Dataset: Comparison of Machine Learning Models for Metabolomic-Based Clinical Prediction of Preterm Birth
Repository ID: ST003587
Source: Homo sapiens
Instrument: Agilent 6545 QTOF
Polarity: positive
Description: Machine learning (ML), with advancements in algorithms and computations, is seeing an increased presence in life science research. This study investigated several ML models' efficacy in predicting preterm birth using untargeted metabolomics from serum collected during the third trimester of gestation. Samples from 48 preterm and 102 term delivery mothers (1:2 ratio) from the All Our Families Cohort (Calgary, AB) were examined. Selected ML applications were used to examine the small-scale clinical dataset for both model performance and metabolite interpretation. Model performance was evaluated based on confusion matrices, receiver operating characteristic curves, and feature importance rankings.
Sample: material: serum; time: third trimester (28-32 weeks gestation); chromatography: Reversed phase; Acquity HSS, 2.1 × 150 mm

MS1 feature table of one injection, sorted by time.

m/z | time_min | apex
737.442 | 12.41 | 6.1e2
143.959 | 12.42 | 2.5e3
139.987 | 12.42 | 9.6e2
381.203 | 12.42 | 6.9e2
140.995 | 12.42 | 9.7e2
380.314 | 12.42 | 7.9e2
126.967 | 12.42 | 6.8e2
100.956 | 12.43 | 9.0e2
637.303 | 12.43 | 8.9e2
85.941 | 12.44 | 6.1e2
548.393 | 12.47 | 2.6e3
451.301 | 12.47 | 1.3e3
568.565 | 12.47 | 7.3e2
525.317 | 12.47 | 4.8e3
727.274 | 12.47 | 4.0e3
461.322 | 12.48 | 1.1e3
539.368 | 12.48 | 1.0e3
343.221 | 12.48 | 9.1e2
341.160 | 12.48 | 8.9e2
581.377 | 12.48 | 8.7e2
951.563 | 12.48 | 6.9e2
559.395 | 12.48 | 4.1e3
485.321 | 12.48 | 3.5e3
561.411 | 12.48 | 3.5e3
513.353 | 12.48 | 3.2e3
140.068 | 12.48 | 1.7e3
507.364 | 12.48 | 1.6e3
491.369 | 12.48 | 1.5e3
90.976 | 12.48 | 8.9e2
529.346 | 12.48 | 8.7e2
633.468 | 12.48 | 8.3e2
555.362 | 12.48 | 6.5e2
577.405 | 12.48 | 5.9e2
557.379 | 12.49 | 4.7e3
511.336 | 12.49 | 2.6e3
515.369 | 12.49 | 1.7e3
475.338 | 12.49 | 1.2e3
533.379 | 12.49 | 1.2e3
507.303 | 12.49 | 9.9e2
524.602 | 12.49 | 9.2e2
579.360 | 12.49 | 8.9e2
707.375 | 12.49 | 7.5e2
537.351 | 12.49 | 6.8e2
425.135 | 12.49 | 6.5e2
473.321 | 12.49 | 6.2e2
303.153 | 12.49 | 6.1e2
405.153 | 12.49 | 1.5e3
437.192 | 12.49 | 1.2e3
281.247 | 12.49 | 1.1e3
517.384 | 12.49 | 8.5e2
499.335 | 12.49 | 7.5e2
325.210 | 12.49 | 6.5e2
509.320 | 12.50 | 1.6e3
487.338 | 12.50 | 4.0e3
531.362 | 12.50 | 3.4e3
635.484 | 12.50 | 1.1e3
541.384 | 12.50 | 1.0e3
553.344 | 12.50 | 9.2e2
583.393 | 12.50 | 8.8e2
640.344 | 12.50 | 5.9e2
532.455 | 12.52 | 9.6e2
486.414 | 12.53 | 1.1e3
577.369 | 12.53 | 1.0e3
381.203 | 12.53 | 9.1e2
512.429 | 12.54 | 1.0e3
510.413 | 12.56 | 1.2e3
477.353 | 12.56 | 1.6e3
500.429 | 12.56 | 6.7e2
548.611 | 12.59 | 8.2e2
99.969 | 12.59 | 1.3e3
186.980 | 12.60 | 2.0e3
114.956 | 12.60 | 6.6e2
535.395 | 12.61 | 2.2e3
115.964 | 12.61 | 6.3e2
100.956 | 12.62 | 9.4e2
143.959 | 12.63 | 2.4e3
145.954 | 12.63 | 1.1e3
140.995 | 12.63 | 9.5e2
139.987 | 12.64 | 9.0e2
284.910 | 12.64 | 7.5e2
243.884 | 12.65 | 1.1e3
315.231 | 12.66 | 5.9e2
536.611 | 12.68 | 9.2e2
487.338 | 12.72 | 1.0e3
502.352 | 12.73 | 4.1e3
363.182 | 12.73 | 3.3e3
479.275 | 12.73 | 9.4e2
541.384 | 12.73 | 7.9e2
562.413 | 12.74 | 1.0e3
537.411 | 12.74 | 5.9e2
409.327 | 12.75 | 1.1e3
584.486 | 12.75 | 8.0e2
574.408 | 12.75 | 1.2e3
535.323 | 12.76 | 7.3e2
558.397 | 12.77 | 1.2e3
502.387 | 12.84 | 3.4e3
479.311 | 12.84 | 6.4e2
552.633 | 12.87 | 1.0e3
486.356 | 12.87 | 6.7e2
558.378 | 12.87 | 6.7e2
469.387 | 12.89 | 4.4e3
521.418 | 12.89 | 2.1e3
516.367 | 12.89 | 1.2e3
582.206 | 12.93 | 9.1e2
584.487 | 12.93 | 3.3e3
605.376 | 12.95 | 1.5e3
542.385 | 12.95 | 2.4e3
614.459 | 12.95 | 1.3e3
535.333 | 12.95 | 1.0e3
519.400 | 12.95 | 7.8e2
539.427 | 12.95 | 7.4e2
559.394 | 12.96 | 4.0e3
541.384 | 12.96 | 3.2e3
519.306 | 12.96 | 2.4e3
543.398 | 12.96 | 2.1e3
633.468 | 12.96 | 1.1e3
635.483 | 12.96 | 8.0e2
565.382 | 12.96 | 7.8e2
463.338 | 12.96 | 6.9e2
489.354 | 12.97 | 4.3e3
107.966 | 12.97 | 9.1e2
581.376 | 12.97 | 8.6e2
509.320 | 12.97 | 7.6e2
586.503 | 12.97 | 4.4e3
493.325 | 12.97 | 3.0e3
226.951 | 12.97 | 2.5e3
511.335 | 12.97 | 1.8e3
140.068 | 12.97 | 1.1e3
401.135 | 12.97 | 7.7e2
281.247 | 12.97 | 6.9e2
675.377 | 12.97 | 6.2e2
90.976 | 12.98 | 1.8e3
437.192 | 12.98 | 1.2e3
449.140 | 12.98 | 7.8e2
561.350 | 12.98 | 6.0e2
515.369 | 12.98 | 4.6e3
557.379 | 12.98 | 9.6e2
469.325 | 12.98 | 7.6e2
491.309 | 12.98 | 6.8e2
631.452 | 12.98 | 6.5e2
613.442 | 12.99 | 1.3e3
537.351 | 12.99 | 1.3e3
535.395 | 13.00 | 9.0e2
539.368 | 13.00 | 1.8e3
158.963 | 13.00 | 1.7e3
517.384 | 13.00 | 1.6e3
533.379 | 13.00 | 6.0e2
515.307 | 13.01 | 8.4e2
613.367 | 13.01 | 1.7e3
395.219 | 13.02 | 3.6e3
406.328 | 13.04 | 3.2e3
397.215 | 13.04 | 1.2e3
396.222 | 13.05 | 8.3e2
469.387 | 13.06 | 9.0e2
514.445 | 13.07 | 3.1e3
186.980 | 13.07 | 1.2e3
489.353 | 13.11 | 1.8e3
535.333 | 13.11 | 1.1e3
617.473 | 13.11 | 2.5e3
493.325 | 13.11 | 1.2e3
637.439 | 13.11 | 1.1e3
639.455 | 13.11 | 9.3e2
511.335 | 13.11 | 7.0e2
535.396 | 13.12 | 4.0e3
557.378 | 13.12 | 1.7e3
541.384 | 13.12 | 1.5e3
140.068 | 13.12 | 1.2e3
613.441 | 13.12 | 9.9e2
457.325 | 13.12 | 9.8e2
611.423 | 13.12 | 9.1e2
495.340 | 13.12 | 6.0e2
615.458 | 13.12 | 3.1e3
589.442 | 13.12 | 2.7e3
539.367 | 13.12 | 9.7e2
631.453 | 13.12 | 7.1e2
607.391 | 13.13 | 2.7e3
517.385 | 13.13 | 1.6e3
463.374 | 13.13 | 1.4e3
558.471 | 13.13 | 9.9e2
517.348 | 13.13 | 9.5e2
243.941 | 13.13 | 8.8e2
380.208 | 13.15 | 4.3e3
339.182 | 13.16 | 1.3e3
407.169 | 13.17 | 7.1e2
540.460 | 13.19 | 7.4e2
460.268 | 13.23 | 1.3e3
409.234 | 13.47 | 1.0e3
388.210 | 13.48 | 6.7e2
515.369 | 13.54 | 6.4e2
365.135 | 13.61 | 1.2e3
105.953 | 13.65 | 1.0e3
245.879 | 13.97 | 1.2e3
284.910 | 13.98 | 1.9e3
243.884 | 13.99 | 2.7e3
382.223 | 14.06 | 9.2e2
640.549 | 14.07 | 3.0e3
541.382 | 14.07 | 6.4e2
450.211 | 14.07 | 6.0e2
542.476 | 14.08 | 4.6e3
639.455 | 14.08 | 7.6e2
